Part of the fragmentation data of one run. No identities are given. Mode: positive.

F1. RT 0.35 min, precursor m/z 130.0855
strong (>30%): 84.0779 130.0839
medium (5-30%): 84.0444 112.0833

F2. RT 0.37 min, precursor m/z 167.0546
strong (>30%): 150.0897 167.0521
medium (5-30%): 120.0791 135.0656 149.0483 151.0078 151.0216 151.0942
weak (<5%): 75.0445 109.0637 119.0614 125.9840 132.0789 134.0597 150.0405 156.0634

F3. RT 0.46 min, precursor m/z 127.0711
strong (>30%): 127.0728
medium (5-30%): 98.9808 109.1007 119.0488

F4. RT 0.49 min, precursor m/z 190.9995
strong (>30%): 167.0558
medium (5-30%): 108.9571 115.0012 130.0928 144.0643 144.1013 146.0277 149.0140 149.0457 150.0538 151.0358 164.9784 166.9449 168.0505 169.0375 170.0305 172.0915 172.9928 173.0587 181.0337
weak (<5%): 169.1136

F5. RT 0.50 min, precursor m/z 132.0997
strong (>30%): 86.0977 132.1018
medium (5-30%): 84.0145 99.0044 101.0400 104.0345 113.9632 114.0082 116.0520 117.0919 130.0205

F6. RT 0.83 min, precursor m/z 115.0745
strong (>30%): 97.0650 115.0732
medium (5-30%): 75.0164
weak (<5%): 90.9485

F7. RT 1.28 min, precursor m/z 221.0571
strong (>30%): 185.0822 186.0888 221.0561
medium (5-30%): 126.0548 148.0544 187.0950 205.0688 211.0340
weak (<5%): 105.0300 132.9542 187.0488 217.0317

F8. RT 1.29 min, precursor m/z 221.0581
strong (>30%): 186.0865 221.0564
weak (<5%): 105.0267 138.0880 148.1239 167.0193 169.0544 187.0918 199.8188 205.0047 219.0856

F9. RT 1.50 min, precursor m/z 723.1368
strong (>30%): 177.0529 337.0542 409.0723
medium (5-30%): 145.0294 147.0437 178.0551 199.0373 233.0244 338.0680 410.0734 425.0463
weak (<5%): 83.0482 146.0307 147.0251 179.0573 193.0010 195.0500 201.0105 268.0010 269.0408 289.1144 297.0559 406.1535 409.0058 409.4945 411.0771 411.9915 443.0481

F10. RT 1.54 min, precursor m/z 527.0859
strong (>30%): 525.2131
medium (5-30%): 177.0618 178.0551 363.1626 364.1650 423.0057 467.2244
weak (<5%): 85.0271 89.0369 105.0217 145.0249 206.9305 219.1112 247.0998 305.1525 335.0145 337.0581 359.1294 393.1114 396.1110 423.1654 435.0761 441.0260 441.9997 445.0270 453.1786 453.2110 485.2046

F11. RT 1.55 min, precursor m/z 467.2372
strong (>30%): 467.2360
medium (5-30%): 160.0775 177.0551 461.0651 465.1933
weak (<5%): 117.0308 127.0236 138.0885 149.0616 151.1201 153.0928 161.0703 191.0577 202.0865 206.1329 209.0094 217.1238 258.0486 268.0808 283.1178 305.1138 309.0234 332.6750 335.3026 336.1710 363.0365 422.9895 433.0327

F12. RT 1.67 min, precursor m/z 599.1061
strong (>30%): 177.0519 215.1226 597.2369
medium (5-30%): 117.0337 145.0305 149.0559 172.1421 189.0187 199.0448 220.0319 234.9547 259.1006 261.0486 269.0308 271.1069 297.9907 302.1964 309.0614 316.0496 327.0803 354.1072 393.1178 405.1048 406.0631 514.1064 516.2595 553.1580 581.2802

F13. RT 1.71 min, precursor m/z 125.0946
strong (>30%): 125.0939
medium (5-30%): 79.0544 81.0418 81.0687 97.0258 107.0871 115.9414

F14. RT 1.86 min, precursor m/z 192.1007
strong (>30%): 192.1011
medium (5-30%): 114.9557 129.0071 133.1054 149.9516 163.0375 173.1300 177.1093
weak (<5%): 150.0902

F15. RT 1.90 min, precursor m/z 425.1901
strong (>30%): 425.1928
medium (5-30%): 93.0704 121.1023 124.0379 127.0396 132.0666 147.0939 148.0878 149.1111 159.1171 162.0420 164.0699 219.0124 223.0843 243.0386 256.1072 259.1089 263.1229 274.0967 281.1415 299.2920 360.1525 363.1824 365.1692 387.2093 392.1662 400.1064 405.1630

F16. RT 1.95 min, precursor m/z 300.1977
strong (>30%): 193.1377 300.2010
medium (5-30%): 84.0787 102.0918 123.1161 140.1376 163.0171 173.1218 184.1629 194.1375 216.1244 250.9995 257.0773 283.0760
weak (<5%): 85.0645 85.0816 115.0679 172.0749 177.0072 193.8236 194.0886 195.0602 202.0994 203.1139 215.0246 217.0858 218.0710 265.1451

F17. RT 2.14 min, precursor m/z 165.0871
strong (>30%): 165.0880
medium (5-30%): 84.9595 106.0402 125.1020 136.0473 147.0783
weak (<5%): 102.0134

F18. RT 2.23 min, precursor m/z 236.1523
strong (>30%): 173.1003
medium (5-30%): 164.0936 219.0939 219.1734 236.1503
weak (<5%): 109.1011 115.0078 119.0360 130.0663 131.0042 145.0663 155.0869 172.0531 172.0833 179.0184 182.1111 183.0647 187.9662 191.0509 194.1239 201.0676 203.9847 218.1207 221.0646 221.0893 223.0905

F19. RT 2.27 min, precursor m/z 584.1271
strong (>30%): 313.0687 405.0382 437.0801 438.0780 584.1277
medium (5-30%): 188.0994 229.0478 250.1149 254.1499 287.0138 301.1256 316.3577 353.0938 357.1414 365.0657 387.0274 387.2851 388.0432 393.1169 397.0760 419.0591 437.6649 455.0859 456.0974 518.1107 581.1761 581.2769 582.1818

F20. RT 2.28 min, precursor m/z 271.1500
strong (>30%): 271.1508
medium (5-30%): 247.0823
weak (<5%): 109.0197 123.1098 129.0414 146.0549 155.0031 155.0365 172.9291 183.0835 208.0575 219.0589 229.1838 243.8928 252.0936 253.1163 263.0619 265.0898

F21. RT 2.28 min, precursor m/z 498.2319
strong (>30%): 152.0678 498.2307
medium (5-30%): 107.0876 108.0777 127.0415 134.0578 147.0415 151.1110 164.0716 164.1236 169.0876 198.1006 213.0809 221.0436 221.1189 251.1692 260.1219 281.1654 313.0965 325.1248 365.0484 374.1110 433.1068 439.0508 462.2158 495.1788 496.1788 496.6631

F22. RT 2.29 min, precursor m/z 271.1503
strong (>30%): 271.1501
weak (<5%): 93.0689 149.1019 157.0204 191.0182 196.0877 201.0731 207.0533 221.0193 229.0740 234.9853 247.0845 247.1110 252.0944 254.1762

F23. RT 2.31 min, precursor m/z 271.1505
strong (>30%): 271.1500
weak (<5%): 79.0519 91.0535 95.0790 133.1005 142.0230 167.1058 177.0468 193.1368 205.0650 215.1313 219.0128 229.0736 237.0275 237.2202 242.0314 243.1139 247.0837 266.9992

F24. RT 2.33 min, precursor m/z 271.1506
strong (>30%): 271.1507
weak (<5%): 99.0787 122.1012 128.1030 172.0890 176.9379 191.0561 203.1142 219.0686 219.0824 224.0347 225.0329 239.0307 243.0146 247.0822 253.1914 254.0383 265.0578 269.1240 269.1498

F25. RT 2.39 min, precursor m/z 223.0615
strong (>30%): 209.0104 223.0608
medium (5-30%): 89.0563 115.0732 167.0322 169.0284 178.9706 180.9786 182.9613 190.9933 194.0512 196.9702 207.0319 208.0295 210.0111 211.0050 214.9767 215.9821

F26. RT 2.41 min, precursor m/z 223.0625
strong (>30%): 207.0290 223.0657
medium (5-30%): 145.0252 147.0281 151.0330 153.0977 165.0910 177.9725 184.9946 190.9968 206.9794 207.1559 208.0224 208.7719 209.0043 211.0098 214.9867

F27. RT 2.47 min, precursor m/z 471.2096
strong (>30%): 471.2114
medium (5-30%): 127.0376 131.0496 147.0212 147.1163 150.0972 151.1146 178.0900 207.1345 209.1313 209.1458 231.0502 260.9622 284.0895 295.0473 301.0906 304.0482 308.2455 311.1252 352.0243 353.0920 382.2094 426.1584 440.0827 469.1551 469.1808
weak (<5%): 123.0793 225.1462

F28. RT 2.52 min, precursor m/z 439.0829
strong (>30%): 407.0554 439.0845
medium (5-30%): 95.0839 107.0866 136.1215 289.0583 363.0692 395.0962 408.0613 409.0576 409.0880 437.2192
weak (<5%): 81.0782 93.0719 108.0896 133.1001 164.0656 178.9784 196.0356 223.1356 229.1523 290.0892 312.8302 321.0586 340.7083 390.9489 411.6710 437.1779

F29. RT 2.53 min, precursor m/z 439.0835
strong (>30%): 407.0638 408.0575 439.0811
medium (5-30%): 95.0558 105.0308 107.0860 145.0488 158.0865 158.9628 159.0037 179.0634 185.0410 196.0712 225.1400 242.1149 243.1595 244.1653 259.0586 295.1035 302.1914 312.1526 321.0617 341.1218 353.1492 363.0706 389.0409 397.1756 419.2304

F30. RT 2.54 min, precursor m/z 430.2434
strong (>30%): 216.1248 430.2436
medium (5-30%): 85.0596 93.0664 123.1140 134.1058 145.0502 159.0637 165.0902 169.1228 171.1096 177.1286 224.0164 235.1868 242.1415 245.0977 246.0585 262.1528 294.0693 320.1134 337.0554
weak (<5%): 142.0184 165.0541 166.0846 197.0607 217.1609 233.1504 367.0804

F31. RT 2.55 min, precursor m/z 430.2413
strong (>30%): 216.1175 430.2406
medium (5-30%): 115.0374 130.0511 155.1044 162.0488 164.0737 165.0898 173.0969 178.0882 206.9386 215.1446 217.1217 218.1276 237.0284 245.1021 250.0594 263.0026 264.1008 271.0905 272.0600 285.0998 313.1202 347.0841 391.1085 397.1057 402.1274 427.1561

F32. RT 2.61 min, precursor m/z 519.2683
strong (>30%): 160.0738 519.2741
medium (5-30%): 97.0282 107.0815 121.1003 129.0430 129.0693 135.1193 146.0586 147.0818 148.0723 149.0945 161.0749 167.1042 191.1193 205.1207 207.0620 251.2093 260.0665 283.0547 284.0586 294.1434 295.0594 305.1566 309.0711 313.0692 317.1862 354.2276

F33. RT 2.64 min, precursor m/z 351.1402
strong (>30%): 247.1282 351.1397
medium (5-30%): 126.9975 196.0801 248.1299 261.0573 265.1384 266.1409
weak (<5%): 93.0764 107.0464 121.0988 133.0683 141.0642 145.0619 150.0262 151.0736 169.0959 173.1088 213.1624 229.0409 231.0559 243.0536 244.0501 248.1606 262.0679 291.0510 294.1278 333.2205

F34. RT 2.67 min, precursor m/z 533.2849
strong (>30%): 517.3187 533.2863
medium (5-30%): 89.0565 103.0752 126.0608 133.0857 147.0932 160.0766 175.0967 177.0555 191.1410 205.1353 211.0862 230.0473 251.1384 269.0927 281.1133 297.1843 307.0540 339.0925 389.1288 468.3480 471.0291 472.0996 516.2493 517.2608 518.3291 531.2542

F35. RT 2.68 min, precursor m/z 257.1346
strong (>30%): 257.1342
medium (5-30%): 110.0114 121.1057 147.0822 174.0552 177.1082 182.9574 191.0242 223.0466 239.1490
weak (<5%): 133.0130

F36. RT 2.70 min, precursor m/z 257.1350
strong (>30%): 257.1350
medium (5-30%): 115.0371 133.0975 153.0609 160.0362 163.0789 171.0793 177.0284 182.0824 184.0513 186.0733 207.9804 210.0616 221.0007 226.0461 255.1138

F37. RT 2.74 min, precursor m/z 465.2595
strong (>30%): 160.0764 465.2566
medium (5-30%): 97.0176 122.0230 128.1066 133.1030 145.0549 167.0968 175.0874 181.0411 193.1536 199.1721 201.1862 213.0479 249.0697 250.0683 255.0713 264.0316 267.2319 286.0640 287.0414 301.0703 329.1652 343.0696 365.0804 380.1096 420.1930 430.0134

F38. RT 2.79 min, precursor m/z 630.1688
strong (>30%): 303.0840
medium (5-30%): 85.0282 129.0508 153.0163 177.0532 195.0270 304.0895 331.0966 377.0538 431.1339 449.1417 465.1377 476.1136 611.1927 630.1691
weak (<5%): 147.0681 281.0605 303.0362 305.0829 345.0930 359.0428 369.0971 395.0628 413.1222 466.1380 477.1156 483.1112 612.1891

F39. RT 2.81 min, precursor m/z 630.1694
strong (>30%): 303.0838
medium (5-30%): 85.0282 129.0500 147.0604 153.0167 177.0537 286.0483 301.0704 304.0889 331.0626 331.1007 377.0512 395.0647 413.1223 431.1357 449.1412 450.1537 465.1383 476.1158 478.1220 609.1848 611.1954 630.1747
weak (<5%): 345.0957 346.0956 401.0805 463.1222 464.1259

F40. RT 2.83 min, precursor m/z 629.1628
strong (>30%): 301.0687 303.0849 375.0382
medium (5-30%): 129.0510 137.0582 153.0160 163.0766 177.0472 184.9996 207.0742 258.0508 260.2374 286.0497 302.0645 304.0855 309.1085 323.0480 342.0033 357.0275 378.0313 393.0493 449.1520 463.1262 465.1364 475.1097 519.0715 609.1822 626.3149

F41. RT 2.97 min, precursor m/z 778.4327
strong (>30%): 778.4333
medium (5-30%): 237.1358
weak (<5%): 93.0592 147.0634 159.0945 171.0882 193.1496 199.0645 212.1395 251.1429 273.1074 297.0995 298.1642 325.1283 334.1843 351.1684 422.2516 452.2406 466.2892 480.2393 521.2919 577.2819 578.3529 691.3920 733.4250 761.4146 763.4166 775.2962

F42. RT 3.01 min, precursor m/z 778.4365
strong (>30%): 778.4370
medium (5-30%): 159.0939 162.0261 187.1000 191.1071 207.0635 212.1411 220.1670 237.1281 256.0047 269.1220 299.1391 334.1876 480.2335 540.1810 560.1002 647.0901 676.1385 693.9847 733.4120 750.4644 761.4193 776.2537
weak (<5%): 195.1065 216.1149 340.1272 341.1033 566.3365

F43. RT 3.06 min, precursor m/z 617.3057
strong (>30%): 617.3045
medium (5-30%): 83.0503 119.0831 125.0571 127.0047 131.0720 145.0283 149.0941 150.1006 160.0679 163.1139 177.0303 199.1237 207.0413 214.1306 247.0849 295.0929 299.1563 379.0981 441.2799 464.1880 510.1511 544.2025 589.1600 597.2415
weak (<5%): 121.1074 135.0261 231.0553

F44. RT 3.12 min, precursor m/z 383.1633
strong (>30%): 383.1664
medium (5-30%): 98.9744 105.0615 129.0710 145.0459 145.0912 165.1591 168.0001 179.0554 186.1004 193.0613 201.0517 201.1654 221.1073 222.0779 229.0992 230.1192 242.1203 249.0910 251.1198 290.0707 293.0723 305.0986 314.7116 335.0547 351.1208 357.1716 381.1360

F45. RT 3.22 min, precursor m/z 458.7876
strong (>30%): 89.0593 133.0839 177.1129 191.1412 221.1385
medium (5-30%): 87.0398 109.0342 144.0776 145.0933 146.0923 166.0885 175.0949 186.1141 192.1465 199.0635 201.1096 204.0655 209.1515 211.1696 243.1531 287.1711 318.0605 376.0782 397.2575 441.0179 450.2824 450.7885 457.2126

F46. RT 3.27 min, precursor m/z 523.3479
strong (>30%): 289.2537 291.2683 307.2624 309.2760 327.2886 345.2968
medium (5-30%): 81.0674 95.0784 111.0836 119.0839 121.1002 123.0483 123.1102 127.0387 133.1028 135.1102 139.1084 149.1319 154.1341 155.1380 165.1184 169.1191 201.1504 208.0613 273.2549 279.2612 287.0372 481.2508

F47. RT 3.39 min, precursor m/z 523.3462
strong (>30%): 109.1033 111.0774 123.0251 123.1129 135.1162 137.0934 137.1329 147.0435 154.1242 165.0920 177.0498 187.0190 219.1755 272.1293 289.0504 289.2555 291.2706 295.2741 297.1340 307.2583 308.2650 311.2263 327.2885 343.2723 360.0645 431.1921 481.0552 500.2742

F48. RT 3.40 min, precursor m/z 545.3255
strong (>30%): 543.3157 545.3231
medium (5-30%): 99.0429 126.0592 143.0686 145.0967 158.0634 159.1094 163.1121 171.0806 203.1772 213.0904 229.0992 237.0253 265.1505 278.0654 283.1549 294.1149 302.0744 315.1210 323.0613 364.2458 399.1324 432.1535 498.4976 499.1935 529.3125 542.2126

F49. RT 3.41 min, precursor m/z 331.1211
strong (>30%): 250.0964 331.1217
medium (5-30%): 83.0477 95.0846 97.0250 121.1053 123.0806 129.0661 130.9998 145.1075 149.0561 156.0340 169.0651 170.9901 171.1158 177.0071 178.0845 187.0803 233.0387 257.0706 271.0963 281.0966 281.1738 293.0611 299.1317 302.1205 311.1621 329.1640

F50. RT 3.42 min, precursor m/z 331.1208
strong (>30%): 250.0951 331.1211
medium (5-30%): 79.0555 91.0385 109.0994 116.0567 138.0891 149.0635 150.0579 156.0342 157.0313 167.0214 177.0140 177.0472 207.1486 212.1406 217.0459 229.0729 237.1171 249.8922 251.0583 262.9698 266.0734 284.1375 299.0634 299.1111 301.0908 314.1341

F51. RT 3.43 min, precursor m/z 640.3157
strong (>30%): 281.1759 331.0814
medium (5-30%): 150.1005 173.1373 207.0626 211.1233 254.0338 259.0717 282.1746 316.0549 328.1609 332.0844 332.1344 378.1087 468.0187 475.2058 483.2379 611.1544 637.1739 637.2518 637.3486 638.1745
weak (<5%): 83.0096 189.1136 305.1340 368.1900 499.1824 571.1556

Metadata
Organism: Citrus sinensis
Acquired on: maXis 4G
Sample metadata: extract: ethanol (100%); material: leaf
Project: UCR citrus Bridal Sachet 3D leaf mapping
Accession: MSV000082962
